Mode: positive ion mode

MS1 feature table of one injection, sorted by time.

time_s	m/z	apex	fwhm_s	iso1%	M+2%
1079	148.473	1.4e1	13	-	-
1079	103.961	8.1e0	5	-	-
1079	108.962	8.1e0	5	-	-
1079	140.961	2.7e1	6	-	-
1079	406.791	2.2e1	4	-	-
1079	200.997	2.1e1	4	-	-
1079	152.998	1.4e1	4	-	-
1079	336.852	9.1e0	6	-	-
1080	260.875	3.5e1	5	-	-
1080	318.794	2.9e1	6	-	-
1080	125.969	2.0e1	6	-	-
1080	180.990	1.7e1	7	-	-
1080	264.874	1.2e1	4	-	-
1080	387.809	8.6e0	5	-	-
1080	374.809	6.1e0	4	-	-
1081	112.958	4.1e1	5	-	-
1081	117.939	2.8e1	5	-	-
1081	131.931	1.3e1	7	-	-
1081	422.790	5.1e0	4	-	-
1081	115.968	3.4e1	9	-	-
1081	131.974	2.3e1	11	-	-
1081	158.009	1.3e1	4	-	-
1081	455.786	8.1e0	4	-	-
1082	451.785	1.8e1	5	-	-
1082	136.461	1.5e1	9	-	-
1082	513.837	8.1e0	5	-	-
1082	176.977	1.5e1	4	-	-
1082	165.984	1.4e1	3	-	-
1082	113.016	8.0e0	4	-	-
1083	276.897	3.8e1	9	-	-
1083	248.876	1.7e1	7	-	-
1083	160.970	1.1e1	5	-	-
1083	479.705	9.1e0	4	-	-
1083	376.810	6.6e0	5	-	-
1083	260.880	3.3e1	5	-	-
1083	361.805	2.0e1	13	-	-
1083	139.002	1.4e1	4	-	-
1084	100.508	2.3e1	8	-	-
1084	285.895	2.8e1	12	-	-
1084	247.876	2.3e1	3	-	-
1084	129.955	1.7e1	4	-	-
1084	124.961	1.3e1	6	-	-
1085	597.651	2.3e1	5	-	-
1085	481.721	2.1e1	3	-	-
1085	288.891	1.6e1	3	-	-
1085	108.964	7.1e0	4	-	-
1085	364.800	1.5e1	10	-	-
1086	145.928	3.8e1	8	-	-
1086	112.015	2.4e1	13	-	-
1086	140.997	1.9e1	5	-	-
1086	242.886	1.0e1	2	-	-
1086	102.012	6.1e0	10	-	-
1086	523.726	6.0e0	4	-	-
1087	109.025	1.4e1	3	-	-
1087	244.876	3.4e1	3	-	-
1087	318.792	3.3e1	2	-	-
1088	241.886	3.6e1	7	-	-
1088	140.957	2.2e1	5	-	-
1088	100.014	8.8e0	5	-	-
1088	237.375	5.1e0	5	-	-
1088	295.882	1.4e1	5	-	-
1088	158.006	1.3e1	4	-	-
1088	215.882	6.1e0	5	-	-
1088	527.696	6.1e0	6	-	-
1089	186.428	7.1e0	4	-	-
1090	464.721	1.3e1	7	-	-
1090	291.863	1.5e1	9	-	-
1090	511.716	8.1e0	4	-	-
1091	509.719	2.3e1	5	-	-
1091	125.965	9.1e0	5	-	-
1091	108.963	8.1e0	4	-	-
1091	320.819	4.5e0	6	-	-
1092	117.962	1.3e1	4	-	-
1092	111.518	5.1e0	4	-	-
1092	318.795	2.1e1	4	-	-
1092	262.878	1.7e1	4	-	-
1092	285.890	1.5e1	4	-	-
1092	138.970	7.1e0	5	-	-
1093	512.828	2.0e1	4	-	-
1093	276.904	2.8e1	5	-	-
1093	479.711	3.0e0	4	-	-
1094	241.890	2.8e1	5	-	-
1094	117.935	2.2e1	15	-	-
1094	165.447	8.1e0	2	-	-
1094	100.956	3.7e0	5	-	-
1094	147.966	1.5e1	4	-	-
1094	336.859	7.1e0	6	-	-
1095	143.960	4.1e1	20	-	-
1095	114.355	5.1e0	4	-	-
1096	453.783	2.5e1	3	-	-
1096	523.746	3.0e0	4	-	-
1096	363.790	3.4e1	4	-	-
1096	235.872	1.5e1	5	-	-
1096	365.805	6.1e0	5	-	-
1097	112.019	8.1e0	7	-	-
1097	158.006	7.5e0	4	-	-
1097	281.885	5.8e0	6	-	-
1097	598.641	5.1e0	3	-	-
1097	373.786	3.0e0	4	-	-
1097	117.960	1.0e1	3	-	-
1097	171.989	8.1e0	4	-	-
1097	143.105	3.0e0	3	-	-
1098	287.887	4.1e1	6	-	-
1098	111.971	3.1e1	13	-	-
1098	241.884	2.4e1	9	-	-
1098	100.012	7.1e0	4	-	-
1098	114.071	4.1e0	4	-	-
1098	148.948	3.0e0	4	-	-
1099	135.942	1.8e1	3	-	-
1099	193.921	1.5e1	11	-	-
1099	338.847	9.5e0	3	-	-
1099	641.633	4.1e0	4	-	-
1099	151.955	7.3e0	7	-	-
1099	163.092	3.0e0	4	-	-
1100	318.798	1.6e1	4	-	-
1100	140.994	1.4e1	7	-	-
1100	363.798	2.6e1	4	-	-
1100	137.969	9.1e0	6	-	-
1101	131.967	1.3e1	5	-	-
1101	406.784	8.1e0	4	-	-
1101	101.968	6.1e0	6	-	-
1101	466.733	2.0e0	3	-	-
1101	101.505	3.0e0	5	-	-
1102	102.010	5.1e0	7	-	-
1102	107.943	5.1e0	3	-	-
1102	109.027	4.1e0	4	-	-
1102	330.798	3.0e0	5	-	-
1103	169.984	5.1e0	3	-	-
1103	149.035	4.1e0	6	-	-
1104	310.861	9.1e0	6	-	-
1104	145.976	7.7e0	4	-	-
1104	108.965	5.1e0	4	-	-
1104	111.025	1.7e1	5	-	-
1104	124.956	4.1e0	3	-	-
1104	143.034	3.0e0	5	-	-
1105	195.908	1.1e1	6	-	-
1105	135.943	1.3e1	5	-	-
1106	287.893	2.0e1	4	-	-
1106	115.979	1.0e1	5	-	-
1106	233.873	3.0e0	5	-	-
1107	114.972	2.5e1	6	-	-
1107	137.969	8.1e0	6	-	-
1107	100.930	7.1e0	7	-	-
1107	471.779	6.1e0	5	-	-
1107	297.076	4.1e0	4	-	-
1107	183.949	3.0e0	5	-	-
1108	131.936	7.7e0	4	-	-
1108	509.690	5.1e0	5	-	-
1109	159.970	3.8e1	8	-	-
1109	117.935	2.2e1	4	-	-
1109	236.941	8.1e0	3	-	-
1109	125.965	5.1e0	5	-	-
1109	114.074	4.1e0	4	-	-
1109	398.760	4.1e0	4	-	-
1110	154.992	9.1e0	5	-	-
1110	124.956	5.5e0	3	-	-
1110	408.788	2.2e1	7	-	-
1110	126.963	8.1e0	7	-	-
1111	183.955	4.1e0	4	-	-
1111	160.972	4.7e0	9	-	-
1112	275.888	1.6e1	4	-	-
1112	184.987	1.3e1	4	-	-
1112	303.868	1.0e1	4	-	-
1112	256.894	1.0e1	6	-	-
1113	114.968	2.1e1	6	-	-
1113	164.940	5.1e0	4	-	-
1113	139.967	4.2e1	8	-	-
1113	238.954	4.1e0	3	-	-
1113	108.964	3.0e0	3	-	-
1114	117.938	2.6e1	5	-	-
1114	291.847	5.1e0	4	-	-
1114	107.950	1.5e1	10	-	-
1114	545.669	2.0e0	3	-	-
1115	154.966	1.4e1	5	-	-
1115	111.024	6.4e0	6	-	-
1115	163.939	1.3e1	4	-	-
1116	263.866	2.3e1	6	-	-
1116	102.095	3.0e0	6	-	-
1117	126.964	7.1e0	3	-	-
1117	101.972	5.1e0	5	-	-
1117	139.963	3.4e1	3	-	-
1117	117.935	2.6e1	7	-	-
1117	408.780	2.2e1	6	-	-
1117	453.782	1.1e1	8	-	-
1117	100.507	6.1e0	8	-	-
1117	131.972	5.4e0	5	-	-
1117	163.102	5.0e0	5	-	-
1118	100.932	1.1e1	2	-	-
1118	176.977	4.1e0	4	-	-
1118	265.876	3.0e0	3	-	-
1119	129.960	5.1e0	2	-	-
1119	153.957	4.1e0	3	-	-
1119	105.942	3.0e0	3	-	-
1119	100.935	1.6e1	3	-	-
1119	261.877	5.1e0	5	-	-
1119	105.963	3.0e0	4	-	-
1120	178.987	4.1e0	2	-	-
1121	135.944	2.6e1	4	15	-
1121	114.971	2.1e1	4	-	-
1121	117.979	4.1e0	4	-	-
1122	163.940	1.4e1	4	-	-
1122	512.816	1.0e1	6	-	-
1122	139.964	3.3e1	4	-	-
1122	102.020	6.1e0	3	-	-
1122	236.937	5.0e0	4	-	-
1122	176.965	4.1e0	5	-	-
1123	481.733	4.1e0	3	-	-
1123	110.019	3.0e0	2	-	-
1123	282.064	3.0e0	4	-	-
1123	186.953	3.6e1	4	-	-
1123	157.997	9.1e0	5	-	-
1124	125.965	5.1e0	3	-	-
1124	105.942	4.1e0	5	-	-
1125	135.945	2.8e1	4	-	-
1125	115.938	4.1e0	4	-	-
1125	259.900	7.2e0	5	-	-
1125	291.870	4.1e0	5	-	-
1126	107.949	1.2e1	5	-	-
1126	111.973	8.1e0	4	-	-
1126	247.874	4.1e0	2	-	-
1127	163.940	1.4e1	5	-	-
1127	263.860	1.4e1	4	-	-
1127	114.967	1.3e1	4	-	-
1127	213.890	3.0e0	5	-	-
1127	140.999	1.3e1	6	-	-
1127	453.760	6.6e0	6	-	-
1128	135.950	2.5e1	3	-	-
1129	186.960	4.1e1	12	-	-
1129	114.971	1.4e1	8	-	-
1129	139.029	5.1e0	3	-	-
1129	100.933	1.1e1	10	-	-
1129	147.942	3.0e0	4	-	-
1130	116.945	9.7e0	3	-	-
1131	185.939	3.0e0	6	-	-
1132	124.952	4.1e0	3	-	-
1132	102.015	3.0e0	3	-	-
1132	135.945	2.7e1	5	-	-
1132	303.878	1.1e1	4	-	-
1134	363.793	4.1e0	5	-	-
1135	182.987	1.4e1	4	-	-
1135	512.849	7.3e0	3	-	-
1135	105.958	3.0e0	6	-	-
1136	408.781	1.7e1	4	-	-
1136	420.786	5.5e0	5	-	-
1136	213.916	4.1e0	5	-	-
1136	102.949	3.0e0	6	-	-
1136	156.967	9.1e0	10	-	-
1136	149.055	4.1e0	6	-	-
1138	291.870	4.8e0	6	-	-
1138	272.879	4.1e0	4	-	-
1138	193.925	8.6e0	4	-	-
1139	111.975	4.7e0	6	-	-
1139	100.938	8.1e0	5	-	-
1139	151.948	5.1e0	8	-	-
1140	139.963	1.9e1	4	-	-
1140	408.793	1.4e1	10	-	-
1140	137.972	5.1e0	8	-	-
1140	186.962	3.3e1	5	-	-
1140	106.997	4.1e0	4	-	-
1141	145.933	4.0e1	6	-	-
1141	100.930	1.7e1	8	-	-
1142	135.948	3.3e1	3	-	-
1142	138.975	3.0e0	5	-	-
1143	139.965	2.1e1	5	-	-
1144	453.780	9.1e0	4	-	-
1144	235.863	5.1e0	4	-	-
1144	143.961	3.9e1	17	-	-
1144	163.939	1.6e1	5	-	-
1145	185.999	3.0e0	2	-	-
1146	258.886	1.9e1	5	-	-
1146	363.789	6.1e0	5	-	-
1147	117.937	3.9e1	42	-	-
1147	193.937	7.1e0	3	-	-
1147	157.999	3.0e0	2	-	-
1148	146.940	2.2e1	17	-	-
1148	111.034	4.1e0	5	-	-
1148	130.968	3.8e1	13	-	-
1149	106.992	5.1e0	3	-	-
1149	263.868	1.2e1	5	-	-
1149	156.966	7.9e0	7	-	-
1149	125.968	3.0e0	7	-	-
1150	217.853	3.0e0	5	-	-
1151	186.959	3.3e1	8	-	-
1151	116.951	3.0e0	3	-	-
1151	163.094	7.1e0	4	-	-
1152	191.924	3.0e0	4	-	-
1153	135.945	3.5e1	15	-	-
1153	114.965	1.3e1	2	-	-
1154	139.964	2.2e1	11	-	-
1154	100.938	6.7e0	3	-	-
1155	112.963	6.1e0	4	-	-
1155	118.943	4.2e1	18	-	-
1156	107.951	2.3e1	5	-	-
1156	179.074	6.1e0	5	-	-
1156	145.933	4.1e1	6	-	-
1156	414.736	3.2e0	4	-	-
1157	125.961	4.1e0	2	-	-
1159	142.962	1.8e1	2	-	-
1159	241.886	1.7e1	5	-	-
1159	246.860	7.1e0	5	-	-
1159	148.969	2.0e0	5	-	-
1160	133.948	5.1e0	4	-	-
1160	163.939	1.8e1	3	-	-
1161	281.058	6.1e0	5	-	-
1162	154.969	7.1e0	2	-	-
1162	114.965	1.4e1	7	-	-
1162	115.942	3.0e0	4	-	-
1163	107.955	1.6e1	8	-	-
1164	111.966	5.1e0	4	-	-
1164	182.959	9.1e0	5	-	-
1164	163.099	6.1e0	4	-	-
1165	100.938	8.1e0	3	-	-
1165	117.938	3.7e1	3	-	-
1167	100.932	7.8e0	2	-	-
